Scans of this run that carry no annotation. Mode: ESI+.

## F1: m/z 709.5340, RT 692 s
very strong, >60% at m/z 641.537.
strong, 25-60% at m/z 466.553,510.587,642.539.
medium, 5-25% at m/z 153.060,243.130,267.293,283.278,371.333,466.025,468.556,587.567,643.569,645.577.

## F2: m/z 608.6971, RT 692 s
very strong, >60% at m/z 264.279,282.329,284.307.
strong, 25-60% at m/z 250.260,283.333,285.320,482.549,520.606,521.600,606.603,606.690,608.689.
medium, 5-25% at m/z 282.289,510.581.

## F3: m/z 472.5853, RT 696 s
very strong, >60% at m/z 105.096,121.129,188.160,443.351,469.720,470.572.
strong, 25-60% at m/z 111.089,116.098,227.176,300.371,333.333,340.389,341.391,470.351.

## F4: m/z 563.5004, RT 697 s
very strong, >60% at m/z 282.335,284.313.
strong, 25-60% at m/z 264.284,478.573,510.596,520.614,560.534.
medium, 5-25% at m/z 205.104,285.260,285.316,560.610,561.537,561.634,563.502.

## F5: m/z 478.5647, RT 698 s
very strong, >60% at m/z 254.300,478.561.
strong, 25-60% at m/z 258.293,282.333,286.326,464.549,476.513.
medium, 5-25% at m/z 166.104,230.260,240.282,242.299,256.279,367.234,466.227.

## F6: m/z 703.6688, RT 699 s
very strong, >60% at m/z 184.099.
medium, 5-25% at m/z 132.118,135.022,186.104,209.150,250.173,273.258,283.299,307.306,313.315,363.377,367.222,522.661,566.631.

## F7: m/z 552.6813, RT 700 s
very strong, >60% at m/z 270.315,282.352.
strong, 25-60% at m/z 226.282,254.319,264.304,265.308,298.351,311.337,534.631,550.695,552.687.
medium, 5-25% at m/z 268.334,283.303,535.642.

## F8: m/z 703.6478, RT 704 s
very strong, >60% at m/z 184.093.
medium, 5-25% at m/z 107.978,124.103,151.106,158.982,180.138,181.887,186.093,219.153,306.329,309.164,397.323,523.660,700.820.

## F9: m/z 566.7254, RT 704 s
very strong, >60% at m/z 264.316,566.722.
strong, 25-60% at m/z 282.331,284.345,285.352,520.664.
medium, 5-25% at m/z 120.110,144.102,194.229,211.758,478.660,511.652,564.658,564.716.

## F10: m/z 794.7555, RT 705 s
very strong, >60% at m/z 794.761.
strong, 25-60% at m/z 195.042,205.145,367.223,510.651,514.512,525.706,651.653,790.819.
medium, 5-25% at m/z 184.106,536.656,641.605,680.539,792.772.

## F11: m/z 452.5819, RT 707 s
very strong, >60% at m/z 228.282,256.320.
medium, 5-25% at m/z 54.034,116.015,141.073,197.140,200.245,202.260,229.287,257.324,312.390,416.216,443.259,444.889.

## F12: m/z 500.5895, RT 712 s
very strong, >60% at m/z 500.587.
strong, 25-60% at m/z 452.544.
medium, 5-25% at m/z 109.117,161.171,170.218,208.247,226.281,254.318,273.310,320.313,453.548,454.545,457.467,462.567.

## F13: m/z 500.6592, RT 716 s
very strong, >60% at m/z 500.661.
strong, 25-60% at m/z 498.696.
medium, 5-25% at m/z 103.087,124.115,147.163,162.189,170.179,195.159,200.255,257.310,273.183,497.691,498.812,498.945.

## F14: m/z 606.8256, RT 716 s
very strong, >60% at m/z 520.726,590.794.
strong, 25-60% at m/z 109.132,177.172,235.166,265.885,468.537,474.451,523.763,591.794,604.673,604.750,604.849,606.817.

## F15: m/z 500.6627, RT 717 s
very strong, >60% at m/z 500.659.
strong, 25-60% at m/z 497.693.
medium, 5-25% at m/z 119.118,121.140,144.107,259.315,263.309,291.268,479.664,484.567,497.567,497.798,498.687,498.718.

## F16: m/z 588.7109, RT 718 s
very strong, >60% at m/z 588.711.
medium, 5-25% at m/z 125.125,195.143,195.181,313.258,336.358,344.306,347.374,432.414,492.693,503.352,538.006,542.569,586.662.

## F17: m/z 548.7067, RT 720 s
very strong, >60% at m/z 492.700.
strong, 25-60% at m/z 124.122,189.153,280.351,297.337,510.721,532.710,534.731,545.741,546.533,546.681.
medium, 5-25% at m/z 122.109,466.541,534.794.

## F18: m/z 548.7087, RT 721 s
very strong, >60% at m/z 492.702,534.724.
strong, 25-60% at m/z 123.155,132.841,136.161,140.155,242.788,294.206,452.124,530.707,545.671,546.544,546.660,546.766.

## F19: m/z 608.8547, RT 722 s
very strong, >60% at m/z 520.740,605.774.
strong, 25-60% at m/z 67.924,97.134,126.114,187.154,221.159,255.315,307.363,466.677,467.684,511.717,555.764,606.871.

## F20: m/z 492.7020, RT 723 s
very strong, >60% at m/z 492.705.
medium, 5-25% at m/z 490.688.
weak, <5% at m/z 109.139,123.127,124.123,141.131,144.185,166.158,267.991,338.205,402.353,445.500,486.519,490.755.

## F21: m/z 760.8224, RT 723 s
very strong, >60% at m/z 184.131.
medium, 5-25% at m/z 184.164,185.135,466.675,482.682,510.717,522.756,760.818.
weak, <5% at m/z 99.071,147.027,149.127,186.172,421.421,483.673.

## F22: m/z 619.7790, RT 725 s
very strong, >60% at m/z 121.139,124.124,138.131,177.163,190.968,237.179,249.214,466.677,521.732,556.732,582.730,616.701,617.685,617.827.

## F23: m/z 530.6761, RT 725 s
very strong, >60% at m/z 528.697.
strong, 25-60% at m/z 530.679.
medium, 5-25% at m/z 124.123,133.129,188.163,252.305,262.328,333.208,359.125,397.337,480.668,528.521,528.601,528.758.

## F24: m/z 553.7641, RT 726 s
very strong, >60% at m/z 492.684,534.712,550.773.
strong, 25-60% at m/z 493.693,494.710,496.678,509.683,510.704,553.764.
medium, 5-25% at m/z 110.137,482.669,482.763,520.728,535.723.

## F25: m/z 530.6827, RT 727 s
very strong, >60% at m/z 528.706.
strong, 25-60% at m/z 530.686.
medium, 5-25% at m/z 124.122,133.127,165.138,203.239,218.988,225.081,233.258,309.932,401.477,422.520,509.728,528.781.

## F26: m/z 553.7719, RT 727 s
very strong, >60% at m/z 464.653,493.702,550.782,551.788.
strong, 25-60% at m/z 100.138,257.207,465.658,492.694,509.695,510.701,520.735,521.754,534.716,535.711.

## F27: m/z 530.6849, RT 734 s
very strong, >60% at m/z 528.708,530.682.
medium, 5-25% at m/z 124.076,125.168,161.180,184.127,194.061,209.180,210.165,215.245,257.170,357.310,520.854,526.012.

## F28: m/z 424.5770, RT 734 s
very strong, >60% at m/z 172.221.
strong, 25-60% at m/z 200.254.
medium, 5-25% at m/z 58.902,95.116,154.204,172.078,173.223,186.234,200.134,247.282,311.240,365.450,385.395,390.811.

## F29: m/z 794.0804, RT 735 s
very strong, >60% at m/z 508.696.
strong, 25-60% at m/z 509.698.
medium, 5-25% at m/z 130.138,164.060,184.130,268.281,352.389,384.455,466.679,488.110,510.703,511.730,522.755,791.932.

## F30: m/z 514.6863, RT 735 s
very strong, >60% at m/z 511.717.
strong, 25-60% at m/z 512.720.
medium, 5-25% at m/z 493.697,494.697,514.685.
weak, <5% at m/z 98.134,101.088,237.220,295.326,363.355,427.185,495.712,511.778,512.667.

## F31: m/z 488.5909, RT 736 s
very strong, >60% at m/z 110.116,166.135,177.204,217.188,225.248,258.179,259.302,273.177,289.238,368.997,383.445,422.225,486.376,488.589.

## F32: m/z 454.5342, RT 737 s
very strong, >60% at m/z 454.533.
medium, 5-25% at m/z 202.230,226.269,227.273,230.266,254.304,256.283,258.301,436.521.
weak, <5% at m/z 198.240,200.220,255.309,437.528,452.517.

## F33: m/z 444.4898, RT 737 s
very strong, >60% at m/z 444.487.
medium, 5-25% at m/z 135.127,149.032,164.934,191.181,209.955,236.085,265.196,301.252,307.212,316.316,319.904,353.264,439.859.

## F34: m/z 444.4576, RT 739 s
very strong, >60% at m/z 444.456.
medium, 5-25% at m/z 95.087,123.087,151.073,154.091,160.979,183.017,207.186,263.198,282.002,336.294,397.333,440.736,442.499.

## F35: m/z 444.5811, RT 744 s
very strong, >60% at m/z 134.121,137.171,139.876,166.152,177.105,205.179,249.138,258.171,303.255,337.365,345.295,405.718,408.080,412.881.

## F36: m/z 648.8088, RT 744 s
very strong, >60% at m/z 646.802.
strong, 25-60% at m/z 132.135,139.143,139.164,141.127,171.187,236.072,280.813,367.412,509.709,520.730,589.721.
medium, 5-25% at m/z 84.023,632.876.

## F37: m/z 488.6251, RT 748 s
very strong, >60% at m/z 107.107,124.115,160.192,166.142,175.087,267.200,268.254,307.219,373.336,415.376,423.151,429.480,454.056,485.678.

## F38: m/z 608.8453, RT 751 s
very strong, >60% at m/z 520.731,605.761.
strong, 25-60% at m/z 97.104,160.864,178.207,252.242,492.696,508.693,510.713,521.773,538.746,606.748,606.813,606.858.

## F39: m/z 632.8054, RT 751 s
very strong, >60% at m/z 124.123.
strong, 25-60% at m/z 166.146,630.796.
medium, 5-25% at m/z 107.115,123.134,125.118,125.145,127.161,138.150,153.150,287.090,393.427,560.668,632.796.

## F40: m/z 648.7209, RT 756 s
very strong, >60% at m/z 264.307.
medium, 5-25% at m/z 252.305,265.308,282.319,283.320.
weak, <5% at m/z 253.307,261.825,266.315,284.329,366.427,600.688,612.697,630.713,646.710.

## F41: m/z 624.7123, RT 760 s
very strong, >60% at m/z 264.288.
strong, 25-60% at m/z 254.306,282.299,282.334.
medium, 5-25% at m/z 207.224,255.307,265.289,266.297,283.302,283.338,521.620,522.629,603.592,622.732.

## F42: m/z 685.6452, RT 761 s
very strong, >60% at m/z 617.640,618.645.
medium, 5-25% at m/z 261.204,278.172,313.366,323.217,358.424,360.436,404.443,442.491,522.696,617.709,619.649,682.745.

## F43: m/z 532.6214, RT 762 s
very strong, >60% at m/z 532.620.
strong, 25-60% at m/z 256.300,284.333,529.625.
medium, 5-25% at m/z 119.055,121.116,138.169,193.107,218.752,390.837,398.257,415.818,456.404,530.617.

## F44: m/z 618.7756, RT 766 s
very strong, >60% at m/z 618.777.
medium, 5-25% at m/z 125.169,179.129,196.253,213.171,257.044,294.265,337.374,370.306,492.704,494.720,522.746,615.836,616.760.

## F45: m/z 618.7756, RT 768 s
very strong, >60% at m/z 618.772.
medium, 5-25% at m/z 128.976,137.113,149.160,205.163,247.285,248.208,257.269,267.123,459.512,494.707,518.700,615.731,616.743.

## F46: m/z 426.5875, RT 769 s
very strong, >60% at m/z 101.087,107.116,111.149,122.144,137.097,147.151,162.052,171.193,203.197,228.255,279.173,304.202.
strong, 25-60% at m/z 109.130,233.250.

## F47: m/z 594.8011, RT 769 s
very strong, >60% at m/z 492.681,538.747.
strong, 25-60% at m/z 114.016,115.117,191.227,281.871,483.660,489.013,502.687,511.712,537.733,540.737,592.492,592.820.

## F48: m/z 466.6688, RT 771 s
very strong, >60% at m/z 466.671.
weak, <5% at m/z 93.093,122.866,232.996,242.012,255.904,268.268,271.050,321.232,384.806,422.694,423.405,464.650,464.735.

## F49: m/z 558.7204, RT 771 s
very strong, >60% at m/z 558.720.
strong, 25-60% at m/z 555.727,556.693,556.739.
medium, 5-25% at m/z 137.169,219.172,271.253,280.349,283.346,287.190,376.451,387.400,517.627,520.725.

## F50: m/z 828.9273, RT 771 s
very strong, >60% at m/z 630.802.
strong, 25-60% at m/z 522.751,523.759,648.816,649.814,650.817.
medium, 5-25% at m/z 136.117,184.123,363.212,482.663,523.680,618.799,631.815,761.784.

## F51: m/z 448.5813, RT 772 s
very strong, >60% at m/z 109.130,124.128,205.053,235.271,245.186,296.277,313.205,313.300,319.357,331.340,347.258,373.334,402.448,417.108.

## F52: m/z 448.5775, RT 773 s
very strong, >60% at m/z 46.987,49.948,124.120,125.103,137.928,150.149,166.139,167.184,185.185,299.177,333.211,403.391,408.132,431.189.

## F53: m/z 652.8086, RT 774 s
very strong, >60% at m/z 536.732,538.742.
strong, 25-60% at m/z 98.852,135.157,149.179,295.239,379.161,409.453,482.664,511.717,537.725,604.767,617.796,634.788.

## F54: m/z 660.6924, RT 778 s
very strong, >60% at m/z 124.096.
strong, 25-60% at m/z 123.098,125.089,521.496.
medium, 5-25% at m/z 126.104,137.142,163.113,164.019,216.940,510.593,522.484,656.655,658.654,660.685.

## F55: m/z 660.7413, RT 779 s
very strong, >60% at m/z 124.106.
strong, 25-60% at m/z 123.113,125.098,660.736.
medium, 5-25% at m/z 126.076,152.098,318.126,482.591,495.500,508.671,558.649,658.627,658.701,658.712.

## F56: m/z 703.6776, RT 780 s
very strong, >60% at m/z 184.100.
strong, 25-60% at m/z 166.121.
medium, 5-25% at m/z 51.943,96.915,124.109,185.100,256.306,332.296,522.674,536.692,605.660,701.724.
weak, <5% at m/z 166.150,319.311.

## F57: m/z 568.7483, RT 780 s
very strong, >60% at m/z 568.749.
strong, 25-60% at m/z 510.714,566.789.
medium, 5-25% at m/z 175.084,235.956,311.386,480.690,492.692,511.714,511.963,520.738,522.734,522.765,547.767.

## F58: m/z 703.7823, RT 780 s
very strong, >60% at m/z 184.127.
medium, 5-25% at m/z 125.037,166.146,208.169,494.716.
weak, <5% at m/z 61.002,110.937,124.127,138.152,184.159,192.171,361.300,645.797,701.602.

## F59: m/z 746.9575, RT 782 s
very strong, >60% at m/z 184.101,746.961.
strong, 25-60% at m/z 522.674,603.624,604.631,605.638,606.639,676.733,744.943.
medium, 5-25% at m/z 210.085,210.160,217.118,675.704,744.779.

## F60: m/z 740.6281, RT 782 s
very strong, >60% at m/z 164.034.
strong, 25-60% at m/z 601.613.
medium, 5-25% at m/z 120.983,146.022,182.044,522.677,597.577,600.595,695.566,696.616,697.585,738.615,738.903,740.633.

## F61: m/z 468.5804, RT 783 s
very strong, >60% at m/z 226.282,254.318,258.317.
strong, 25-60% at m/z 110.084,114.848,133.105,141.083,240.298,244.298,255.319,355.250,403.190,466.303,466.415.

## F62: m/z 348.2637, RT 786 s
very strong, >60% at m/z 230.171.
strong, 25-60% at m/z 148.105.
medium, 5-25% at m/z 46.030,148.128,165.140,175.055,190.126,191.120,206.169,207.149,210.132,231.175,248.182,248.856.

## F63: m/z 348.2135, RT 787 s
very strong, >60% at m/z 230.139.
strong, 25-60% at m/z 148.086.
medium, 5-25% at m/z 107.079,149.087,165.109,168.125,186.170,206.137,215.095,230.048,230.091,231.141,232.155,309.172.

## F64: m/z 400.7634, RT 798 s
very strong, >60% at m/z 184.073.
strong, 25-60% at m/z 337.205.
medium, 5-25% at m/z 181.026,199.063,250.935,264.264,277.132,292.148,310.166,319.197,339.219,362.251,371.264,380.244.

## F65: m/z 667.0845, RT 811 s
very strong, >60% at m/z 622.031.
medium, 5-25% at m/z 440.846,456.959,479.157,484.861,492.771,517.941,524.862,526.978,530.808,540.003,560.674,610.953,624.907.

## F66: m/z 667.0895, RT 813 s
very strong, >60% at m/z 622.027.
medium, 5-25% at m/z 186.996,214.933,332.002,430.710,526.919,532.051,532.454,534.773,569.966,577.035,622.089,623.040,624.051.

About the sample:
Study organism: Pseudomonas aeruginosa group
Acquired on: maXis
Study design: Sputum samples from people with cystic fibrosis, healthy controls and a control group were grown in artificial media mimicking the CF lung at different pH values. The design tests how medium pH affects the metabolome of the resulting cultures. Raw sputum samples are also included.
Setting: pH 7
Material: sputum culture in artificial CF medium
Title: WinCF pH Experiments
Keywords: cystic fibrosis
